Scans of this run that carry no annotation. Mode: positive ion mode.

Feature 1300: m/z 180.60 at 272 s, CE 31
m/e | RA
----- | -----
134.13 | 100
133.15 | 67
135.11 | 19
163.04 | 11
149.03 | 8
161.99 | 5
132.18 | 4
160.89 | 3
152.10 | 2
153.16 | 1
138.15 | 1
147.99 | 1

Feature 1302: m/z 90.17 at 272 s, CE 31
m/e | RA
----- | -----
72.06 | 100
61.55 | 89
62.18 | 62
60.15 | 9
58.18 | 4
90.21 | 4
73.03 | 3
74.15 | 2
57.16 | 1

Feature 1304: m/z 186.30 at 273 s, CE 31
m/e | RA
----- | -----
167.08 | 100
169.04 | 96
110.11 | 94
168.23 | 65
153.99 | 28
157.09 | 22
170.09 | 22
155.07 | 20
139.19 | 20
141.09 | 20
158.05 | 19
149.20 | 18
140.17 | 18
123.19 | 16

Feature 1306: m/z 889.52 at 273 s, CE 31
m/e | RA
----- | -----
845.67 | 100
874.92 | 49
871.03 | 26
847.50 | 25
815.64 | 23
868.37 | 22
872.44 | 20
862.57 | 16
542.51 | 16
833.22 | 15
856.28 | 14
819.69 | 14
777.79 | 14
870.31 | 13

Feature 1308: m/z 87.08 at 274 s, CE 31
m/e | RA
----- | -----
69.10 | 100
55.14 | 5
59.19 | 1

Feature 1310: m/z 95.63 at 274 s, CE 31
m/e | RA
----- | -----
68.21 | 100
67.14 | 76
96.02 | 34
80.87 | 25
69.12 | 15
80.24 | 13
60.99 | 9

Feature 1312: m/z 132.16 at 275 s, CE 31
m/e | RA
----- | -----
86.13 | 100

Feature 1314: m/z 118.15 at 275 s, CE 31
m/e | RA
----- | -----
72.11 | 100
100.17 | 1

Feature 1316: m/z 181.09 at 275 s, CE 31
m/e | RA
----- | -----
134.13 | 100
133.17 | 59
149.02 | 24
135.10 | 23
163.11 | 7
162.08 | 5
132.11 | 3
161.14 | 2
152.16 | 2
164.17 | 1
153.17 | 1
136.19 | 1
121.17 | 1
148.15 | 1

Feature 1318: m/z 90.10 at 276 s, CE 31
m/e | RA
----- | -----
72.17 | 100
62.18 | 75
61.48 | 69
90.15 | 9
71.56 | 7
60.42 | 7
74.25 | 5
73.20 | 5
57.09 | 4
59.38 | 2

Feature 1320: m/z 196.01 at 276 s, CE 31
m/e | RA
----- | -----
163.89 | 100
151.14 | 7
177.11 | 5
178.06 | 5
179.01 | 2
167.11 | 2
149.20 | 1
133.14 | 1
150.14 | 1
153.14 | 1
154.06 | 1
168.13 | 1
152.12 | 1
137.16 | 1

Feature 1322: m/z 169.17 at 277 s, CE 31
m/e | RA
----- | -----
136.97 | 100
151.06 | 70
150.09 | 50
141.19 | 26
123.22 | 10
152.07 | 5
109.10 | 4
154.89 | 3
140.31 | 3
125.03 | 3
107.19 | 2
95.13 | 2
124.18 | 2
153.06 | 1

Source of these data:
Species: Rattus norvegicus
Mass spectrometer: Thermo Q Exactive Orbitrap
Method: positive mode, reversed phase C18-PFP
Material: brain tissue
Sample: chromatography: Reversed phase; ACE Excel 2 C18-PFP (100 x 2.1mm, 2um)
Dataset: Cocaine administration and withdrawal
